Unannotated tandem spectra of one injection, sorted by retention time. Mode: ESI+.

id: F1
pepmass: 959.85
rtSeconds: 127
masses: [54.74,135.06,684.56,739.66,754.85,773.51,793.13,794.72,827.80,830.64,851.65,854.60,863.74,959.97]
heights: [0.09,0.10,0.08,0.09,0.10,0.10,0.08,0.09,0.10,0.10,0.09,0.08,0.08,1.00]

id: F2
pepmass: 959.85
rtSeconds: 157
masses: [273.06,663.38,664.72,692.72,724.63,750.66,771.60,804.71,810.16,819.68,831.61,849.25,882.93,959.97]
heights: [0.08,0.07,0.08,0.08,0.08,0.08,0.08,0.09,0.08,0.08,0.09,0.09,0.08,1.00]

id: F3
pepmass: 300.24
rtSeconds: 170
masses: [127.97,140.14,220.94,235.16,239.23,240.99,244.22,257.07,257.25,263.73,275.99,280.53,280.90,300.28]
heights: [0.03,0.07,0.04,0.04,0.03,0.07,0.03,0.04,0.06,0.11,0.04,0.03,0.05,1.00]

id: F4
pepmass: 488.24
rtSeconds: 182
masses: [101.13,220.93,263.13,275.82,395.21,395.25,412.29,413.26,414.27,448.28,456.52,470.29,474.97,488.30]
heights: [0.04,0.03,0.06,0.03,0.04,0.05,0.04,0.10,0.06,0.04,0.04,0.07,0.04,1.00]

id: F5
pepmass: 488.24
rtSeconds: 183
masses: [106.98,177.09,193.13,264.84,288.92,309.89,359.25,370.17,388.90,412.28,413.26,470.29,472.29,488.30]
heights: [0.06,0.07,0.06,0.07,0.06,0.07,0.06,0.07,0.06,0.06,0.20,0.14,0.14,1.00]

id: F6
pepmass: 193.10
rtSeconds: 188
masses: [49.35,102.51,119.09,124.06,124.07,129.95,134.95,142.52,150.06,154.95,155.09,160.48,169.25,193.12]
heights: [0.10,0.09,0.09,0.10,0.09,0.11,0.09,0.11,0.09,0.09,0.09,0.10,0.09,1.00]

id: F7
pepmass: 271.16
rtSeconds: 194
masses: [106.47,109.10,115.08,136.94,159.42,178.99,188.09,190.02,198.01,215.11,221.02,253.68,255.14,271.19]
heights: [0.03,0.03,0.03,0.03,0.04,0.03,0.03,0.03,0.03,0.03,0.04,0.04,0.03,1.00]

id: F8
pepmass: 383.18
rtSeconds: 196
masses: [86.22,135.06,149.06,184.45,203.11,204.11,221.12,273.05,289.61,314.22,344.17,356.90,383.22,383.27]
heights: [0.05,0.07,0.05,0.05,1.00,0.23,0.17,0.06,0.05,0.05,0.05,0.05,0.08,0.07]

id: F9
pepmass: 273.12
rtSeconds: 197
masses: [60.06,170.95,171.05,183.59,191.94,201.06,203.12,230.96,234.95,253.13,271.19,273.05,273.15,273.20]
heights: [0.06,0.06,0.07,0.07,0.06,0.06,0.06,0.08,0.09,0.06,1.00,0.07,0.83,0.07]

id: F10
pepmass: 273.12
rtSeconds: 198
masses: [135.12,147.77,162.98,180.99,195.10,197.03,203.11,216.93,234.95,271.19,273.05,273.11,273.15,273.19]
heights: [0.10,0.11,0.14,0.10,0.15,0.15,0.11,0.20,0.18,0.71,0.18,0.17,1.00,0.15]

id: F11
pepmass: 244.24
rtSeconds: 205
masses: [102.31,135.05,137.09,140.15,154.96,165.98,172.45,175.07,180.99,191.53,200.65,203.11,204.11,244.27]
heights: [0.09,0.12,0.08,0.10,0.08,0.09,0.10,0.08,0.13,0.08,0.09,0.39,0.18,1.00]

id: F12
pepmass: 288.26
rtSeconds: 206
masses: [81.10,107.09,123.12,133.09,147.12,177.91,185.91,209.14,247.13,268.26,286.28,286.31,288.26,288.29]
heights: [0.10,0.10,0.10,0.10,0.10,0.10,0.12,0.10,0.11,0.10,0.19,0.35,0.10,1.00]

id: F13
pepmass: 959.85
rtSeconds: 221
masses: [660.90,694.74,721.59,727.85,780.20,800.65,822.15,863.41,872.66,878.16,882.26,894.64,900.74,959.96]
heights: [0.06,0.06,0.06,0.08,0.08,0.06,0.06,0.07,0.08,0.06,0.07,0.09,0.06,1.00]

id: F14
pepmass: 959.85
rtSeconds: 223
masses: [132.99,226.95,263.12,374.92,738.22,738.33,821.25,845.30,846.25,853.69,857.17,863.61,878.66,959.96]
heights: [0.06,0.06,0.06,0.07,0.06,0.06,0.10,0.06,0.08,0.07,0.06,0.06,0.07,1.00]

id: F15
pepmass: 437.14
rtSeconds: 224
masses: [117.17,152.08,205.92,232.56,239.10,267.63,303.12,363.14,382.52,384.56,389.99,420.22,435.26,437.19]
heights: [0.03,0.03,0.03,0.04,0.03,0.03,0.03,0.03,0.04,0.04,0.03,0.03,0.04,1.00]

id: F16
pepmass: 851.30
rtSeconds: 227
masses: [125.59,167.45,303.02,303.14,437.19,438.20,439.20,440.25,538.83,556.76,765.51,772.69,784.68,807.97]
heights: [0.09,0.07,0.06,0.07,1.00,0.47,0.16,0.08,0.07,0.08,0.08,0.08,0.08,0.07]

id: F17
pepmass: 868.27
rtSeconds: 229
masses: [433.62,451.95,453.17,454.17,454.22,455.17,456.16,517.26,522.75,760.86,764.68,768.73,771.81,810.31]
heights: [0.07,0.07,1.00,0.29,0.12,0.11,0.11,0.07,0.08,0.07,0.07,0.08,0.07,0.09]

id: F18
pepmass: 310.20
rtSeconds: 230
masses: [175.15,195.41,196.17,225.10,229.94,230.90,231.14,232.51,234.02,235.09,256.13,286.94,308.20,310.24]
heights: [0.10,0.05,0.08,0.06,0.05,0.08,0.06,0.06,0.06,0.06,0.06,0.06,0.07,1.00]

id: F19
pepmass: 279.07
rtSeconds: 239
masses: [61.75,68.74,99.75,163.11,203.10,235.11,248.96,260.09,262.86,271.36,277.14,277.18,279.10,279.20]
heights: [0.06,0.08,0.06,0.06,0.06,0.06,0.06,0.08,0.06,0.06,0.11,0.19,1.00,0.27]

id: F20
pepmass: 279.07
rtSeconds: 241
masses: [123.05,130.68,162.97,177.60,181.95,213.13,227.08,239.01,266.09,271.51,277.14,277.18,279.10,279.19]
heights: [0.04,0.04,0.04,0.04,0.04,0.04,0.04,0.04,0.04,0.04,0.06,0.05,1.00,0.22]

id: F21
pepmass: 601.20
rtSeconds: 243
masses: [78.65,134.11,251.12,279.10,307.19,308.25,327.42,336.70,345.17,346.17,347.17,348.04,514.81,540.44]
heights: [0.04,0.04,0.04,0.12,0.04,0.04,0.04,0.04,1.00,0.34,0.09,0.04,0.04,0.04]

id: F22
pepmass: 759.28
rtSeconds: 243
masses: [143.92,313.19,345.16,370.15,437.19,438.20,438.26,553.76,611.30,633.51,692.72,696.71,698.22,701.72]
heights: [0.09,0.08,0.15,0.09,1.00,0.32,0.09,0.09,0.08,0.08,0.09,0.09,0.08,0.08]

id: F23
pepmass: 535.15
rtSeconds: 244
masses: [153.12,156.42,158.97,279.10,280.11,281.11,282.10,287.11,297.11,336.12,346.92,365.15,437.20,469.19]
heights: [0.06,0.06,0.08,1.00,0.39,0.08,0.08,0.05,0.07,0.05,0.07,0.06,0.10,0.06]

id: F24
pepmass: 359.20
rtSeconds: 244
masses: [65.51,81.08,140.06,157.37,171.08,192.76,267.27,279.10,280.10,280.86,281.10,284.89,302.44,359.24]
heights: [0.11,0.07,0.08,0.07,0.06,0.10,0.09,1.00,0.29,0.08,0.11,0.08,0.07,0.16]

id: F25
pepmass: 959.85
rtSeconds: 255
masses: [136.05,345.17,601.85,620.73,625.68,780.19,796.11,846.17,866.67,877.21,895.77,909.56,925.99,959.97]
heights: [0.07,0.10,0.07,0.08,0.07,0.06,0.08,0.07,0.08,0.07,0.07,0.07,0.07,1.00]

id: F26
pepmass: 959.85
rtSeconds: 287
masses: [492.86,765.17,786.34,812.59,817.09,819.64,820.64,836.31,848.15,857.37,862.24,867.34,928.35,959.96]
heights: [0.10,0.08,0.08,0.09,0.07,0.09,0.09,0.08,0.08,0.08,0.09,0.08,0.08,1.00]

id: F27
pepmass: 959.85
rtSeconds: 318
masses: [338.28,376.90,663.94,701.21,705.85,714.79,823.74,832.61,839.20,866.16,870.38,879.71,906.95,959.97]
heights: [0.06,0.05,0.05,0.05,0.05,0.05,0.05,0.04,0.05,0.05,0.05,0.05,0.05,1.00]

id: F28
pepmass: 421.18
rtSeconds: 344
masses: [99.99,139.03,226.96,288.92,295.23,308.90,319.90,320.84,325.27,336.51,340.19,356.88,360.68,421.24]
heights: [0.09,0.09,0.09,0.23,0.10,0.09,0.12,0.09,0.10,0.09,0.09,0.10,0.12,1.00]

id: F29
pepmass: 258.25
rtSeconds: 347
masses: [137.13,165.16,179.97,180.03,180.95,189.16,204.41,207.18,218.15,219.11,234.95,255.12,256.30,258.28]
heights: [0.07,0.08,0.07,0.08,0.09,0.09,0.09,0.10,0.08,0.08,0.11,0.08,0.14,1.00]

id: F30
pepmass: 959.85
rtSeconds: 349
masses: [647.23,724.21,726.71,789.22,843.39,850.56,858.23,862.15,865.77,867.67,881.45,881.86,885.85,959.97]
heights: [0.10,0.08,0.08,0.09,0.08,0.09,0.09,0.08,0.09,0.10,0.08,0.09,0.09,1.00]

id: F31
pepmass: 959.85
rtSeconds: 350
masses: [644.71,703.71,729.77,739.70,782.74,783.70,785.70,871.24,893.72,893.84,906.87,924.19,959.97,960.07]
heights: [0.09,0.08,0.08,0.11,0.09,0.09,0.09,0.08,0.11,0.10,0.08,0.08,1.00,0.09]

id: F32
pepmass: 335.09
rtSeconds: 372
masses: [72.80,113.14,162.41,182.11,221.15,257.90,260.10,291.14,298.00,298.54,313.17,333.15,335.13,335.18]
heights: [0.06,0.06,0.06,0.06,0.06,0.06,0.06,0.06,0.06,0.06,0.06,0.11,1.00,0.13]

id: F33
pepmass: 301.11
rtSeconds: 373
masses: [65.04,135.01,171.00,215.07,218.41,220.12,233.54,245.07,260.94,261.92,267.66,273.16,299.20,301.14]
heights: [0.03,0.04,0.03,0.04,0.04,0.03,0.04,0.05,0.03,0.03,0.03,0.03,0.20,1.00]

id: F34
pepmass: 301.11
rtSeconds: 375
masses: [123.04,135.06,171.00,230.17,245.08,252.90,259.17,270.42,282.52,285.40,299.20,301.14,301.18,301.20]
heights: [0.05,0.05,0.04,0.05,0.07,0.05,0.04,0.04,0.06,0.05,1.00,0.70,0.07,0.11]

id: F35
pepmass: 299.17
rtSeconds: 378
masses: [78.80,94.78,150.33,163.59,179.73,214.92,215.73,215.92,217.17,218.92,232.93,254.40,297.18,299.20]
heights: [0.02,0.03,0.04,0.03,0.02,0.03,0.03,0.04,0.03,0.03,0.04,0.03,0.03,1.00]

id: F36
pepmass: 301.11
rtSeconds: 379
masses: [72.31,92.74,187.90,220.96,233.90,239.17,254.55,260.45,263.24,267.88,271.24,275.25,299.20,301.14]
heights: [0.04,0.04,0.05,0.05,0.05,0.05,0.04,0.04,0.05,0.05,0.04,0.04,0.94,1.00]

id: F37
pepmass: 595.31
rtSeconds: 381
masses: [115.48,149.07,170.09,171.06,243.12,266.99,291.23,315.18,319.17,493.50,501.83,520.99,595.38,595.49]
heights: [0.05,0.04,0.04,0.04,0.04,0.05,0.04,0.04,0.05,0.04,0.05,0.04,1.00,0.05]

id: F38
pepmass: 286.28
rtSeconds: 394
masses: [48.74,92.71,146.10,177.08,222.93,226.93,227.08,233.74,242.09,244.14,257.59,275.33,284.33,286.31]
heights: [0.07,0.08,0.08,0.09,0.09,0.07,0.09,0.07,0.07,0.07,0.08,0.08,0.22,1.00]

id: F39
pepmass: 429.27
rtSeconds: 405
masses: [165.12,226.95,233.18,235.13,265.00,292.95,315.19,319.22,372.88,385.01,392.50,408.04,429.32,429.41]
heights: [0.08,0.24,0.07,0.07,0.07,0.07,0.07,0.07,0.07,0.08,0.08,0.08,1.00,0.08]

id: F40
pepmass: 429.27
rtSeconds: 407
masses: [137.59,226.95,292.92,313.94,315.45,345.26,355.07,362.09,386.19,396.90,412.98,427.23,429.24,429.32]
heights: [0.05,0.23,0.05,0.06,0.07,0.06,0.05,0.05,0.08,0.05,0.06,0.06,0.05,1.00]

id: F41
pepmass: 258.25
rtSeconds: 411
masses: [60.92,73.10,90.70,172.07,178.91,178.99,187.50,188.99,199.60,216.02,225.16,250.48,256.29,258.28]
heights: [0.06,0.07,0.07,0.08,0.06,0.06,0.08,0.07,0.07,0.06,0.06,0.06,0.06,1.00]

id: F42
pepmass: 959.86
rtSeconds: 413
masses: [348.17,628.73,639.24,646.83,652.26,702.63,714.58,881.18,888.75,894.14,899.54,901.21,916.02,959.97]
heights: [0.09,0.09,0.09,0.09,0.07,0.07,0.07,0.08,0.07,0.08,0.07,0.08,0.07,1.00]

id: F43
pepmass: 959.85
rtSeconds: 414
masses: [48.61,385.24,411.04,771.78,772.02,829.65,874.27,880.39,882.22,883.13,884.13,904.68,910.69,959.96]
heights: [0.07,0.07,0.07,0.08,0.08,0.08,0.09,0.07,0.07,0.07,0.07,0.07,0.07,1.00]

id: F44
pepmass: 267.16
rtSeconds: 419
masses: [90.98,149.06,154.06,172.59,175.06,179.99,187.00,200.10,202.05,234.56,242.43,264.21,265.11,267.19]
heights: [0.28,0.32,0.30,0.28,0.32,0.28,0.29,0.29,0.28,0.28,0.36,0.28,0.51,1.00]

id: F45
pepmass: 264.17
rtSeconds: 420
masses: [63.03,99.43,137.05,146.11,152.07,160.98,180.95,221.12,221.95,243.91,254.10,262.14,264.12,264.20]
heights: [0.10,0.11,0.11,0.09,0.30,0.09,0.18,0.15,0.09,0.09,0.09,0.11,0.13,1.00]

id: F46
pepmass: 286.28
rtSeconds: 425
masses: [54.77,123.12,166.10,167.20,182.63,187.00,214.38,220.94,225.86,248.62,269.30,284.29,284.33,286.31]
heights: [0.02,0.02,0.02,0.02,0.02,0.02,0.02,0.03,0.02,0.02,0.02,0.04,0.25,1.00]

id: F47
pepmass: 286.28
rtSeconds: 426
masses: [65.35,121.05,128.11,147.10,156.37,189.96,191.71,213.61,220.94,222.91,239.11,284.30,284.33,286.31]
heights: [0.02,0.03,0.02,0.02,0.02,0.03,0.02,0.02,0.03,0.03,0.02,0.03,0.27,1.00]

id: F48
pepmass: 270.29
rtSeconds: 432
masses: [122.06,156.95,159.06,189.95,197.78,199.98,213.05,214.92,223.22,229.96,232.88,245.10,250.15,270.32]
heights: [0.06,0.06,0.06,0.06,0.07,0.06,0.06,0.06,0.07,0.08,0.06,0.07,0.06,1.00]

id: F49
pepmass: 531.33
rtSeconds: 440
masses: [135.05,140.91,226.95,273.05,414.85,417.44,449.21,452.18,468.01,480.26,494.00,499.18,531.25,531.39]
heights: [0.09,0.09,0.09,0.09,0.08,0.08,0.08,0.08,0.08,0.09,0.09,0.09,0.10,1.00]

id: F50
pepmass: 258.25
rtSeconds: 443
masses: [77.18,87.69,120.50,137.96,154.97,167.09,173.95,211.28,214.92,230.93,237.12,256.11,256.26,258.28]
heights: [0.08,0.08,0.06,0.07,0.07,0.06,0.07,0.06,0.09,0.06,0.08,0.07,0.11,1.00]

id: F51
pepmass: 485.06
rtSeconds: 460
masses: [99.05,117.06,136.05,183.72,226.95,243.95,258.91,278.90,288.92,424.11,481.78,482.81,485.11,485.34]
heights: [0.08,0.08,0.08,0.07,0.09,0.07,0.09,0.07,0.09,0.07,0.08,0.13,1.00,0.08]

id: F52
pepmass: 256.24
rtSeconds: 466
masses: [119.09,130.12,131.55,135.08,161.02,162.42,209.13,212.77,213.93,222.13,236.66,254.18,254.63,256.27]
heights: [0.02,0.02,0.02,0.02,0.02,0.02,0.02,0.02,0.03,0.02,0.02,0.02,0.02,1.00]

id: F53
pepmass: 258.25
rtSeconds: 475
masses: [49.87,88.46,109.07,109.10,119.08,135.08,142.01,175.15,180.99,208.48,241.20,256.26,256.30,258.28]
heights: [0.08,0.07,0.07,0.09,0.07,0.07,0.07,0.10,0.08,0.09,0.09,0.19,0.08,1.00]

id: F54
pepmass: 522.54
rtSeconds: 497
masses: [322.61,365.00,425.85,430.89,447.30,498.49,498.99,503.03,508.88,510.67,519.48,519.82,520.36,522.60]
heights: [0.11,0.13,0.12,0.11,0.13,0.12,0.11,0.11,0.11,0.12,0.12,0.11,0.13,1.00]

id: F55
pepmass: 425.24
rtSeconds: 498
masses: [91.49,136.06,157.07,174.03,208.48,288.92,304.70,355.93,364.34,387.35,423.18,423.29,425.29,425.36]
heights: [0.10,0.07,0.07,0.07,0.07,0.34,0.07,0.09,0.09,0.08,0.07,0.08,1.00,0.07]

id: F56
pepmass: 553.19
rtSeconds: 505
masses: [102.67,226.95,259.03,273.16,288.92,354.10,360.33,418.89,419.18,420.17,429.08,488.88,529.33,553.26]
heights: [0.05,0.08,0.08,0.05,0.05,0.05,0.05,0.10,0.06,0.05,0.06,0.05,0.06,1.00]

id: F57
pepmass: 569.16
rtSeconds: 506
masses: [58.96,161.10,186.06,226.95,281.15,362.92,394.86,430.92,477.81,496.26,499.85,569.23,569.31,569.43]
heights: [0.06,0.08,0.07,0.25,0.07,0.17,0.06,0.11,0.06,0.07,0.06,1.00,0.08,0.09]

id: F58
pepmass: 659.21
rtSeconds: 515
masses: [132.55,226.95,347.26,358.35,369.21,380.21,394.82,557.37,592.78,596.79,636.41,656.60,659.29,659.39]
heights: [0.07,0.14,0.08,0.08,0.08,0.07,0.08,0.07,0.08,0.08,0.09,0.08,1.00,0.07]

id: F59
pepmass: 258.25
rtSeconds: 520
masses: [82.82,115.97,133.11,180.99,183.55,189.17,196.64,214.92,215.90,250.17,256.26,258.18,258.21,258.28]
heights: [0.08,0.08,0.08,0.09,0.11,0.08,0.10,0.08,0.10,0.09,0.14,0.08,0.08,1.00]

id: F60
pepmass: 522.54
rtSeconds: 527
masses: [173.25,226.95,270.31,288.93,297.10,297.84,332.17,395.33,407.95,425.10,508.15,508.62,515.24,522.60]
heights: [0.05,0.04,0.05,0.04,0.05,0.05,0.04,0.06,0.05,0.05,0.05,0.05,0.04,1.00]

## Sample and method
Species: Cyanobacteria
Mass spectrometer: maXis
Preparation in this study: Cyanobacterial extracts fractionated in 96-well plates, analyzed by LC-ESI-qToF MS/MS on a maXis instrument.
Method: LC-ESI-qToF MS/MS, maXis
Data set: Cyanobacteria
MassIVE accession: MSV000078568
